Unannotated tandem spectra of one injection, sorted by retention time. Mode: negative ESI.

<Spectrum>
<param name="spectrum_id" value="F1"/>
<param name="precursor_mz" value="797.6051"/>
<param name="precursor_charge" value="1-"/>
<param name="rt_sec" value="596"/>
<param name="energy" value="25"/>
<mz>76.0560 142.0935 173.0197 241.2176 281.2502 288.2927 441.5155 737.5807</mz>
<int>0.05 0.06 0.05 0.36 0.07 1.00 0.06 0.34</int>
</Spectrum>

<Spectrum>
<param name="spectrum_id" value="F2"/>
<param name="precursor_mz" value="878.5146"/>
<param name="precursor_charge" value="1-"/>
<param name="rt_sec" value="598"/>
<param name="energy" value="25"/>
<mz>112.9838 279.2327 281.2487 281.2801 283.2643 408.0087 478.2927 546.2825 742.4053 742.5397 810.5282</mz>
<int>0.05 0.02 1.00 0.04 0.03 0.02 0.05 0.02 0.02 0.46 0.11</int>
</Spectrum>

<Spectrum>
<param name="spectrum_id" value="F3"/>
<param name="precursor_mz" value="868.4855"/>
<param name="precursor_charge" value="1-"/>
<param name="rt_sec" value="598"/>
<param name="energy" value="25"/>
<mz>102.9553 169.9565 198.7703 231.8121 281.2489 580.8403 580.9186 609.2153 634.5490 800.5025</mz>
<int>0.29 0.15 0.15 0.15 1.00 0.21 0.17 0.19 0.14 0.44</int>
</Spectrum>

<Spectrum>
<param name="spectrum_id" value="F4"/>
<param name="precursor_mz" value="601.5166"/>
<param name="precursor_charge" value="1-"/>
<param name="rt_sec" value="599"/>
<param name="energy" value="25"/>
<mz>145.9400 231.8456 362.2937 363.4137 402.7903 505.4868</mz>
<int>0.75 0.87 0.88 0.85 0.77 1.00</int>
</Spectrum>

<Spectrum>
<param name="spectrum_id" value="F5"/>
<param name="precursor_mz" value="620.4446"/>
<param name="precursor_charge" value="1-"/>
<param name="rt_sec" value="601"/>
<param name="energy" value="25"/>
<mz>75.8676 76.5230 80.9146 97.4748 97.4813 102.5680 126.2374 157.2998</mz>
<int>0.14 0.14 1.00 0.43 0.29 0.14 0.17 0.16</int>
</Spectrum>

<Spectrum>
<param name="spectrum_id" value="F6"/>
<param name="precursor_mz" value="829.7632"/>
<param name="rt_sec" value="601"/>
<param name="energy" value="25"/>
<mz>90.9703 99.9041 281.2482 362.0708 459.2878 608.0035 632.6443 677.7039 689.7020 701.7031</mz>
<int>0.13 0.13 0.35 0.16 0.23 0.15 0.49 0.28 1.00 0.80</int>
</Spectrum>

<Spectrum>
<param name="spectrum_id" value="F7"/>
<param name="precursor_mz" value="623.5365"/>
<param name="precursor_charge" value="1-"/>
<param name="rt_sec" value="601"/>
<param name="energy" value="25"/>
<mz>84.0071 149.9134 245.8250 453.3593 466.0582 478.4875</mz>
<int>1.00 0.35 0.43 0.51 0.35 0.36</int>
</Spectrum>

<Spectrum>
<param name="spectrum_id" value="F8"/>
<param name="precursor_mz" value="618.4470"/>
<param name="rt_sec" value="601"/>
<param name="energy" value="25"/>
<mz>78.9174 157.8928 198.2036 321.1692 324.1068 506.0790</mz>
<int>1.00 0.10 0.09 0.11 0.11 0.11</int>
</Spectrum>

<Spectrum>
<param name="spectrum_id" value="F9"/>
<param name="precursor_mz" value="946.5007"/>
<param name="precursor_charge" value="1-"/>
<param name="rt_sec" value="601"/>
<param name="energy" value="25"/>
<mz>112.9839 119.9032 151.8964 279.2332 281.2495 283.2631 394.4741 441.6681 502.3971 580.8224 580.9062 742.5399 810.5319</mz>
<int>0.38 0.10 0.11 0.65 0.69 0.25 0.10 0.11 0.10 0.27 0.15 1.00 0.21</int>
</Spectrum>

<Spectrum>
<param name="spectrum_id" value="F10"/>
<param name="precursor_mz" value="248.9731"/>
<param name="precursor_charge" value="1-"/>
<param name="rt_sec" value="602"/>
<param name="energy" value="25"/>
<mz>112.9841 248.9731</mz>
<int>0.01 1.00</int>
</Spectrum>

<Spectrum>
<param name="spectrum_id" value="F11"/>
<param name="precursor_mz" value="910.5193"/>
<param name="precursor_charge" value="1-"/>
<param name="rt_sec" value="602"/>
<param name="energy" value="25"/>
<mz>86.0619 112.9842 136.1183 200.9388 229.1965 283.2432 327.2332 352.2312 446.3018 464.3145 774.5450 842.5266</mz>
<int>0.04 0.11 0.03 0.03 0.06 0.31 1.00 0.03 0.08 0.26 0.86 0.05</int>
</Spectrum>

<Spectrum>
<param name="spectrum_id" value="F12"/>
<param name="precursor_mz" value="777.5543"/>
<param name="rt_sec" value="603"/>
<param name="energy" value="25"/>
<mz>103.9706 284.2452 285.2491 327.2340 328.2377 329.2400 330.2436 331.2639 332.2683 465.3186 466.3199 467.3228 501.9098 533.3527 554.1435 678.7039 690.7102 717.5838 777.5537</mz>
<int>0.18 0.32 0.20 0.41 1.00 0.70 0.23 0.26 0.35 0.23 0.22 0.17 0.20 0.17 0.23 0.37 0.51 0.46 0.90</int>
</Spectrum>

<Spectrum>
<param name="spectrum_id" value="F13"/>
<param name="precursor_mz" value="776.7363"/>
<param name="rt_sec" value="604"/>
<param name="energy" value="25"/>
<mz>78.9570 140.0109 229.1960 230.2012 253.2186 255.2327 281.2484 283.2426 284.2463 285.2498 327.2332 328.2363 329.2395 331.2641 447.3065 448.3112 462.2984 464.3165 465.3169 466.3228 677.7040 689.7051</mz>
<int>0.05 0.10 0.08 0.05 0.06 0.05 0.07 0.36 0.48 0.11 0.76 1.00 0.47 0.30 0.11 0.09 0.05 0.16 0.27 0.17 0.19 0.23</int>
</Spectrum>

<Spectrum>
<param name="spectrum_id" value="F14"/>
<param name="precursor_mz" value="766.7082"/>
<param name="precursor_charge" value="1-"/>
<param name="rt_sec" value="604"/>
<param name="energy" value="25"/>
<mz>104.0392 140.0099 196.0384 201.0066 250.8255 255.2326 256.2363 257.2383 259.2437 283.2647 303.2332 480.3085 700.1058 706.5705</mz>
<int>0.03 0.03 0.04 0.03 0.03 0.14 0.09 0.05 0.05 0.43 1.00 0.07 0.03 0.05</int>
</Spectrum>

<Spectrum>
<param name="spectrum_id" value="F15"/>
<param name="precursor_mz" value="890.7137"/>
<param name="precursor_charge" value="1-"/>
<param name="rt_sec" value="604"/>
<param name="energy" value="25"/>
<mz>93.9956 100.9322 115.9195 158.9747 226.7540 267.8661 366.7725 679.5177</mz>
<int>0.05 0.40 1.00 0.83 0.05 0.05 0.05 0.06</int>
</Spectrum>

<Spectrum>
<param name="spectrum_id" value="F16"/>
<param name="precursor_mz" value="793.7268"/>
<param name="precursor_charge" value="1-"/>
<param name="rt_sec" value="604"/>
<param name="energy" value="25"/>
<mz>87.0330 241.2174 242.2204 255.2324 256.2357 269.2477 270.2516 283.2650 284.2682 305.2482 306.2517 329.2465 330.2523 725.5323 729.5352 733.5586 772.4935</mz>
<int>0.21 0.59 0.31 1.00 0.71 0.40 0.38 0.44 0.31 0.80 0.55 0.52 0.51 0.40 0.23 0.84 0.25</int>
</Spectrum>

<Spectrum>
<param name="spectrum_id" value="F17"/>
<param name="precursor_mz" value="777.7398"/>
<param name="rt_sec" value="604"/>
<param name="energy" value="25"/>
<mz>218.2071 284.2446 285.2499 327.2321 328.2369 329.2395 330.2465 331.2645 332.2684 375.6617 399.4226 466.3172 467.3261 593.1395 678.7054 690.7045 717.5885</mz>
<int>0.26 0.45 0.66 0.73 1.00 0.65 0.36 0.83 0.67 0.28 0.30 0.32 0.40 0.30 0.80 0.99 0.54</int>
</Spectrum>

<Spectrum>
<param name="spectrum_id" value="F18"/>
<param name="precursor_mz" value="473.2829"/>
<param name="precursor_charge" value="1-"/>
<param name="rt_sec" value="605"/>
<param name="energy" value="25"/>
<mz>152.9227 165.1714 245.7211 301.8914 473.2820</mz>
<int>0.04 0.04 0.04 0.03 1.00</int>
</Spectrum>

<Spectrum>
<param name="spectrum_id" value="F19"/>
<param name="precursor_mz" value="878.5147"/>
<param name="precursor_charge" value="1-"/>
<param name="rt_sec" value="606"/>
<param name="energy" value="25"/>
<mz>90.0213 102.9555 158.9761 279.2332 281.2492 283.2657 526.9139 742.5397 810.5221 871.8201</mz>
<int>0.09 0.08 0.09 0.89 1.00 0.33 0.10 0.96 0.27 0.12</int>
</Spectrum>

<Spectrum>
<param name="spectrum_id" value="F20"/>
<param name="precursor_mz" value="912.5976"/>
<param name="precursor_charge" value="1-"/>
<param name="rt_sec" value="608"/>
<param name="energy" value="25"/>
<mz>78.0802 81.0543 111.1133 112.9845 284.2487 355.6781 357.2802 410.2041 558.2530 776.5536</mz>
<int>0.05 0.05 0.05 1.00 0.07 0.06 0.14 0.05 0.06 0.14</int>
</Spectrum>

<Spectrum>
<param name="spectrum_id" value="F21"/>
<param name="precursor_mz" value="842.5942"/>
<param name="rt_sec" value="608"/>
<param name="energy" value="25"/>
<mz>78.9571 96.9680 112.9844 137.1653 146.1033 283.2421 283.2683 327.2331 464.3132 662.8510 705.8397 772.5058 774.5419 782.6125</mz>
<int>0.05 0.04 0.85 0.04 0.04 0.30 0.04 1.00 0.27 0.05 0.04 0.04 0.41 0.04</int>
</Spectrum>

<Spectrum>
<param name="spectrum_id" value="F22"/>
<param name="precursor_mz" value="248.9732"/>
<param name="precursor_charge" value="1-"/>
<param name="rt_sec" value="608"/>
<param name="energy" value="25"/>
<mz>112.9843 248.9732</mz>
<int>0.01 1.00</int>
</Spectrum>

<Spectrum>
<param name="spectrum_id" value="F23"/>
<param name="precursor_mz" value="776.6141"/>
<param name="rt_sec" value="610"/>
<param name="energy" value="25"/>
<mz>78.9569 89.0226 140.0105 196.0365 281.2478 283.2435 313.2882 327.2336 328.2359 329.2419 331.2649 357.2801 418.2726 436.2828 568.5586 677.7042 689.7081 730.6103</mz>
<int>0.01 0.01 0.02 0.02 0.01 0.03 0.03 0.05 0.03 0.02 0.08 1.00 0.04 0.11 0.02 0.01 0.02 0.03</int>
</Spectrum>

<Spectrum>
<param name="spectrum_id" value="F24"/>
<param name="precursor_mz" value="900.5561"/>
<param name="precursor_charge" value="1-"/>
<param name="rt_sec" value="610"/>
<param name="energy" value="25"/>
<mz>112.9844 180.9720 181.0404 351.3367 580.7874 580.8651</mz>
<int>1.00 0.08 0.03 0.03 0.11 0.03</int>
</Spectrum>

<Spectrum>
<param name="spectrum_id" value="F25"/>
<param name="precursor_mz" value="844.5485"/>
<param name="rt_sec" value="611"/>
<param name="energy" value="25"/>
<mz>112.9840 168.0420 253.2187 255.2326 267.2330 281.2487 295.2304 295.2644 309.2788 327.2331 331.2654 357.2799 394.1537 418.2740 436.2830 472.2821 520.3405 592.3804 634.8125 712.9020 776.5592 784.5861</mz>
<int>0.06 0.03 0.02 0.02 0.09 1.00 0.01 0.48 0.05 0.05 0.03 0.46 0.01 0.02 0.04 0.02 0.04 0.01 0.02 0.01 0.22 0.38</int>
</Spectrum>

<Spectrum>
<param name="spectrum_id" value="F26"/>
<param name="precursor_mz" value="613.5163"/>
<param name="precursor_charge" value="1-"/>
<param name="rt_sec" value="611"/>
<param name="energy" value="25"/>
<mz>84.2339 90.4543 97.4780 109.2510 125.6857 177.3218 230.0787 448.7047 468.5968 485.6537</mz>
<int>0.21 0.20 1.00 0.18 0.19 0.22 0.22 0.20 0.22 0.20</int>
</Spectrum>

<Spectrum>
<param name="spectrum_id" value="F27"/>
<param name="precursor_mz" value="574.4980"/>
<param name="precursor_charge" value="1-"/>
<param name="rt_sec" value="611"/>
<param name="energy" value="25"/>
<mz>95.1486 97.4737 97.4804 138.3502 234.2069 247.3645 309.1021 357.4282</mz>
<int>0.21 0.45 1.00 0.22 0.20 0.25 0.23 0.26</int>
</Spectrum>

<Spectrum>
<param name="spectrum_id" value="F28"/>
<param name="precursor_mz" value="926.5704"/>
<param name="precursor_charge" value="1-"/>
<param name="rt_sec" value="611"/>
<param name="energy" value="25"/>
<mz>82.9960 112.9844 180.9731 281.2508 332.3907 482.0823 580.8084</mz>
<int>0.03 1.00 0.04 0.03 0.02 0.03 0.10</int>
</Spectrum>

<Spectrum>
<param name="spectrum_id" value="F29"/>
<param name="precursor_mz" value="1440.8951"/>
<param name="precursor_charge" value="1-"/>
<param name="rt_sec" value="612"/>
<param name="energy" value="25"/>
<mz>87.0067 89.8857 113.0232 290.0883 518.6846 904.1503</mz>
<int>0.31 0.10 0.10 1.00 0.11 0.12</int>
</Spectrum>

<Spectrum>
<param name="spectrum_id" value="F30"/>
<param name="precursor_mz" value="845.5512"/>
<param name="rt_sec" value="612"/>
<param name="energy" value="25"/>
<mz>168.0428 267.2329 268.2364 281.2486 282.2519 283.2442 295.2651 296.2386 296.2673 309.2832 327.2329 328.2369 357.2802 358.2840 437.2907 466.3301 478.9753 488.9053 623.1680 772.2574 777.5630 785.5867</mz>
<int>0.06 0.10 0.07 1.00 0.65 0.07 0.40 0.06 0.30 0.08 0.14 0.15 0.47 0.54 0.06 0.06 0.05 0.06 0.05 0.06 0.40 0.56</int>
</Spectrum>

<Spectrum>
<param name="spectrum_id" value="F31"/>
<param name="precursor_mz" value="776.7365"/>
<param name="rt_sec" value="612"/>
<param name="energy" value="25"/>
<mz>78.9569 140.0110 196.0379 229.1955 255.2323 283.2435 313.2914 327.2332 328.2375 329.2456 331.2640 357.2801 418.2733 436.2833 448.3181 466.3305</mz>
<int>0.01 0.02 0.02 0.02 0.01 0.11 0.02 0.23 0.01 0.02 0.02 1.00 0.05 0.11 0.02 0.09</int>
</Spectrum>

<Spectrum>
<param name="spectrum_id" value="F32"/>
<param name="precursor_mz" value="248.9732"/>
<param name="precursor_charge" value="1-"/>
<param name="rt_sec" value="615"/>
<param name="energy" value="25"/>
<mz>112.9844 248.9732</mz>
<int>0.01 1.00</int>
</Spectrum>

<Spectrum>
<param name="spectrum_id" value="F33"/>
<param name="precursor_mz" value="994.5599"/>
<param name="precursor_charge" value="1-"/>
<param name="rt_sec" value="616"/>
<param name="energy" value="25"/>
<mz>112.9843 122.9577 180.9715 248.9614 254.0885 301.0004 627.2561 731.5472</mz>
<int>1.00 0.03 0.04 0.06 0.03 0.03 0.04 0.04</int>
</Spectrum>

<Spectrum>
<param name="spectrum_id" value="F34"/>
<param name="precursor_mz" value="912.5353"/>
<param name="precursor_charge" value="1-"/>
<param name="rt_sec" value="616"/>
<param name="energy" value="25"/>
<mz>112.9844 147.0510 283.2435 327.2322 357.2810 466.3304 594.1793 776.5567</mz>
<int>1.00 0.09 0.25 0.83 0.51 0.13 0.12 0.93</int>
</Spectrum>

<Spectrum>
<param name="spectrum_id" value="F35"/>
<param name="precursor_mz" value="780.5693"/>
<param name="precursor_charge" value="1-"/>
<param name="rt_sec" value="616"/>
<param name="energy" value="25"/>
<mz>93.9867 255.2330 281.2204 281.2489 303.2320 325.0488 364.1139 391.2243 429.2140 466.3293 580.7961 580.8817 705.8546 730.5743</mz>
<int>0.05 0.34 0.05 1.00 0.22 0.05 0.05 0.05 0.05 0.11 0.11 0.10 0.05 0.55</int>
</Spectrum>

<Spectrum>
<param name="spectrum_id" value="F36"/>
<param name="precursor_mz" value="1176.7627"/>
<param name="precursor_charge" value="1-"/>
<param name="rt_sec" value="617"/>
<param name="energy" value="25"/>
<mz>89.0223 101.0226 112.9839 113.0234 117.9014 143.0336 153.0075 161.0449 179.0553 221.0668 237.1656 263.0778 283.7041 386.1613 404.1814 589.7429 644.5969 1130.7488</mz>
<int>0.28 1.00 0.52 0.38 0.27 0.41 0.30 0.91 0.88 0.60 0.31 0.35 0.29 0.33 0.32 0.34 0.37 0.98</int>
</Spectrum>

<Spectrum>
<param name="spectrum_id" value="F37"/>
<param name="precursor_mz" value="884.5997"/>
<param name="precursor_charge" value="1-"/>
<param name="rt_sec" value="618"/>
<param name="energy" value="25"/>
<mz>98.8639 112.9844 125.9927 129.1506 281.2483 282.7809 769.4577</mz>
<int>0.04 1.00 0.05 0.06 0.08 0.05 0.05</int>
</Spectrum>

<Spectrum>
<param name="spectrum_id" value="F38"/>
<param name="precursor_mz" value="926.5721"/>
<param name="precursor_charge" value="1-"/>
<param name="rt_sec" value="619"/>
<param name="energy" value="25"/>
<mz>112.9844 139.0734 145.1872 180.9725 241.0598 434.8281 668.3555 825.4702 863.4182</mz>
<int>1.00 0.02 0.03 0.04 0.02 0.02 0.03 0.03 0.03</int>
</Spectrum>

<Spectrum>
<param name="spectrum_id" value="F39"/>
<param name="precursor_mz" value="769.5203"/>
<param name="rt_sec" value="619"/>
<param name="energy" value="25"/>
<mz>77.9492 140.0107 196.0373 255.2328 256.2368 281.2485 282.2519 283.2641 283.2954 284.2679 305.2487 305.2758 306.2522 307.2631 308.2675 436.2817 437.2893 463.3033 480.3079 481.3142 701.5322 760.5624</mz>
<int>0.02 0.08 0.03 0.11 0.07 0.49 0.33 0.34 0.02 0.26 1.00 0.01 0.81 0.05 0.04 0.02 0.03 0.02 0.05 0.04 0.31 0.02</int>
</Spectrum>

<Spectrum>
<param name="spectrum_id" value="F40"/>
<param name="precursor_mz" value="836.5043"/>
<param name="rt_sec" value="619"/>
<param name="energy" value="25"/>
<mz>112.9843 140.0109 196.0375 212.1057 255.2330 281.2486 283.2643 305.2489 307.2644 317.7865 412.4504 430.0528 436.2842 462.2988 480.3115 700.5282 768.5507</mz>
<int>0.04 0.06 0.03 0.02 0.20 0.95 0.32 1.00 0.05 0.02 0.02 0.02 0.08 0.05 0.05 0.67 0.33</int>
</Spectrum>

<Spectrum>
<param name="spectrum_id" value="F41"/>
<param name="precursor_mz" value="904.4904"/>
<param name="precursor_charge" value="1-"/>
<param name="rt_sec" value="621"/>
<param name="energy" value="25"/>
<mz>112.9845 158.9762 175.0597 255.2331 281.2488 283.2643 289.7814 305.2492 436.2843 503.6508 694.6795 700.5295 768.5510 836.5377</mz>
<int>0.37 0.04 0.04 0.09 1.00 0.13 0.05 0.30 0.11 0.05 0.05 0.97 0.37 0.08</int>
</Spectrum>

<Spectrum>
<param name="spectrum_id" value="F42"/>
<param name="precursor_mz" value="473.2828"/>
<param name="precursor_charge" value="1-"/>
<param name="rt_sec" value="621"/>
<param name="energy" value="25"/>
<mz>172.8162 286.1681 471.0113 473.2821</mz>
<int>0.03 0.03 0.03 1.00</int>
</Spectrum>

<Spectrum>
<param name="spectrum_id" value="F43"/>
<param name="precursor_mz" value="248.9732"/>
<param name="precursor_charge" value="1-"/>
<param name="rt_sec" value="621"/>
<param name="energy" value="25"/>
<mz>248.9194 248.9315 248.9731 249.0158 249.0268</mz>
<int>0.01 0.01 1.00 0.01 0.01</int>
</Spectrum>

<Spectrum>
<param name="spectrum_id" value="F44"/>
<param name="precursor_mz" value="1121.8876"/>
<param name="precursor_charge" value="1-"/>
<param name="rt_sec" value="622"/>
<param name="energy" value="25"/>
<mz>99.0547 107.9524 115.0568 137.0714 157.9737 158.0600 182.1303 229.1344 287.7830 406.9554 413.1097 660.6810 672.0691 672.6761 760.7424 772.7397 787.0652 813.7651 1043.9049 1121.8882</mz>
<int>0.04 0.04 0.03 0.06 0.04 0.52 0.08 1.00 0.04 0.04 0.04 0.05 0.05 0.16 0.39 0.54 0.04 0.06 0.36 0.26</int>
</Spectrum>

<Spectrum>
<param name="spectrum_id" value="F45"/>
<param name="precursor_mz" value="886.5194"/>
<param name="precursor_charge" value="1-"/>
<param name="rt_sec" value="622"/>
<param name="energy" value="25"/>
<mz>112.9845 160.9266 234.9109 259.2424 303.2332 324.2964 446.3051 464.3151 561.8898 669.0959 702.9277 750.5444</mz>
<int>0.17 0.02 0.03 0.07 1.00 0.03 0.04 0.12 0.03 0.03 0.03 0.57</int>
</Spectrum>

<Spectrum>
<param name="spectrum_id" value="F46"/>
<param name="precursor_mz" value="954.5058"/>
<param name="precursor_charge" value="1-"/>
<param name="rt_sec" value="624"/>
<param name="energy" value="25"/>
<mz>83.9310 100.8764 112.9848 117.0272 133.9501 212.1746 259.2444 303.2328 464.3150 750.5438 818.5209 935.3083</mz>
<int>0.06 0.07 0.33 0.06 0.07 0.07 0.09 1.00 0.14 0.85 0.10 0.08</int>
</Spectrum>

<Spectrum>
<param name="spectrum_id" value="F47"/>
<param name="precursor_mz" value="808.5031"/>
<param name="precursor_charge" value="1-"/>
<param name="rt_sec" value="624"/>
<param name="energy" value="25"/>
<mz>128.8931 247.8117 275.0860 303.2331 464.3147 508.7157 580.8289 580.9095 606.2567 622.1699 709.4770 750.5429 808.5020</mz>
<int>0.06 0.05 0.06 1.00 0.17 0.06 0.12 0.08 0.05 0.06 0.06 0.30 0.21</int>
</Spectrum>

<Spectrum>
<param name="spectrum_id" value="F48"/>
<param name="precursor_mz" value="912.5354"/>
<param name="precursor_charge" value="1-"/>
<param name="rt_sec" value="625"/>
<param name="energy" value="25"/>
<mz>112.9841 148.9295 329.2490 464.3137 761.3723 776.4293 776.5604</mz>
<int>0.20 0.05 1.00 0.20 0.07 0.08 0.75</int>
</Spectrum>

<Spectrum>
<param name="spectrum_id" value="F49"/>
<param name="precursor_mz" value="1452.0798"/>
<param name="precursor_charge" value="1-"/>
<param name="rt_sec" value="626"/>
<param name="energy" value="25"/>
<mz>279.0047 281.2494 291.8755 303.2340 312.9640 700.5303 750.5449</mz>
<int>0.14 0.90 0.18 1.00 0.18 0.34 0.47</int>
</Spectrum>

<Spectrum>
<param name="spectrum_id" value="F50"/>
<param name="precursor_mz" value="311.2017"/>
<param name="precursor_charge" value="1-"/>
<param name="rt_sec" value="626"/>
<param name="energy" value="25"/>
<mz>111.0437 149.0962 174.9549 311.1994</mz>
<int>0.05 0.18 0.23 1.00</int>
</Spectrum>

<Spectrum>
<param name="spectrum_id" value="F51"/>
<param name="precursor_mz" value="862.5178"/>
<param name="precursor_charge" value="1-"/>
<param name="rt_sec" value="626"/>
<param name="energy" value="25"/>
<mz>89.8969 281.2486 333.2791 412.1323 413.1349 462.2999 580.8445 580.9211 726.5454 794.5535</mz>
<int>0.04 1.00 0.07 0.05 0.04 0.08 0.09 0.06 0.50 0.09</int>
</Spectrum>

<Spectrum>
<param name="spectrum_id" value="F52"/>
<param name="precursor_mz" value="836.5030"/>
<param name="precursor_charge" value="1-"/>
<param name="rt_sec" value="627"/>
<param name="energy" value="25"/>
<mz>112.9842 253.2169 255.2343 281.2487 281.2798 283.2649 303.2334 305.2482 329.2475 354.0088 373.4592 418.2714 436.2850 700.5288 768.5458</mz>
<int>0.05 0.05 0.08 1.00 0.05 0.10 0.05 0.30 0.05 0.03 0.03 0.04 0.08 0.59 0.15</int>
</Spectrum>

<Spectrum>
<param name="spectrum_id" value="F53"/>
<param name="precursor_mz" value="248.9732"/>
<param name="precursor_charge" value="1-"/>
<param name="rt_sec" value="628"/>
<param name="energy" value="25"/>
<mz>112.9843 248.9731</mz>
<int>0.01 1.00</int>
</Spectrum>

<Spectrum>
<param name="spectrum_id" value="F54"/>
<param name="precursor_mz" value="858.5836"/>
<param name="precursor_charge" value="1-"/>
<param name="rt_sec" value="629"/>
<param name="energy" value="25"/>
<mz>112.9844 237.2650 271.9665 305.2498 617.5406 741.5406</mz>
<int>1.00 0.03 0.03 0.04 0.03 0.04</int>
</Spectrum>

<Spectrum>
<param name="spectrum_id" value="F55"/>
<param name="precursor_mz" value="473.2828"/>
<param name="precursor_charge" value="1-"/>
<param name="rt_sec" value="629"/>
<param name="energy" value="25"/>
<mz>348.7402 352.7024 414.6560 428.6820 473.2825</mz>
<int>0.03 0.03 0.04 0.03 1.00</int>
</Spectrum>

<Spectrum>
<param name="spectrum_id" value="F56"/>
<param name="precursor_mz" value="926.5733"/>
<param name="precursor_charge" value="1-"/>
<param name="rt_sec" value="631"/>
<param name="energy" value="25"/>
<mz>96.9585 99.9003 112.9843 198.9198 343.9957</mz>
<int>0.07 0.06 1.00 0.06 0.06</int>
</Spectrum>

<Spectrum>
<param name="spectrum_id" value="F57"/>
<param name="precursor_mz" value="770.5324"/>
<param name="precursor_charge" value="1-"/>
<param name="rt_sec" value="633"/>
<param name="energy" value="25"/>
<mz>78.0618 83.9317 91.8888 178.9909 253.2173 255.2330 281.2244 281.2485 420.2842 438.2996 702.5441</mz>
<int>0.03 0.02 0.02 0.02 0.07 0.20 0.02 1.00 0.03 0.07 0.51</int>
</Spectrum>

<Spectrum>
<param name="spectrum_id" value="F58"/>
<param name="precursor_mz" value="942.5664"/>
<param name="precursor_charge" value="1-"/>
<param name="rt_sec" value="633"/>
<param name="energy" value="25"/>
<mz>86.0885 89.0771 102.9553 112.9844 180.9730 430.1724</mz>
<int>0.03 0.03 0.04 1.00 0.07 0.03</int>
</Spectrum>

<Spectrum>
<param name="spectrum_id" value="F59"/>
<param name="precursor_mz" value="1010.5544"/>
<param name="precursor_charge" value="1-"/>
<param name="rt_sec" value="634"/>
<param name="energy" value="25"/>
<mz>112.9844 246.0464 498.0147 567.7838 904.5439</mz>
<int>1.00 0.05 0.05 0.05 0.05</int>
</Spectrum>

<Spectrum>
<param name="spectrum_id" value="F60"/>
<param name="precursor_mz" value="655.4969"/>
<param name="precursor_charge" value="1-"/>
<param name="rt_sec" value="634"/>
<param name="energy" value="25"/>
<mz>220.1960 228.8114 247.1513 366.9937 369.8300 471.5760 580.7537 580.8414 625.7585</mz>
<int>0.51 0.54 0.64 0.55 0.66 0.53 1.00 1.00 0.53</int>
</Spectrum>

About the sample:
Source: Homo sapiens
MS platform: Thermo Q Exactive Orbitrap
This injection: strain: RCC4; method: negative ion mode; extract: methanol-chloroform lipid extraction; genotype: STBD1 knockdown (shSTBD1); medium: DMEM with 10% fetal bovine serum; material: renal cancer cells
Title: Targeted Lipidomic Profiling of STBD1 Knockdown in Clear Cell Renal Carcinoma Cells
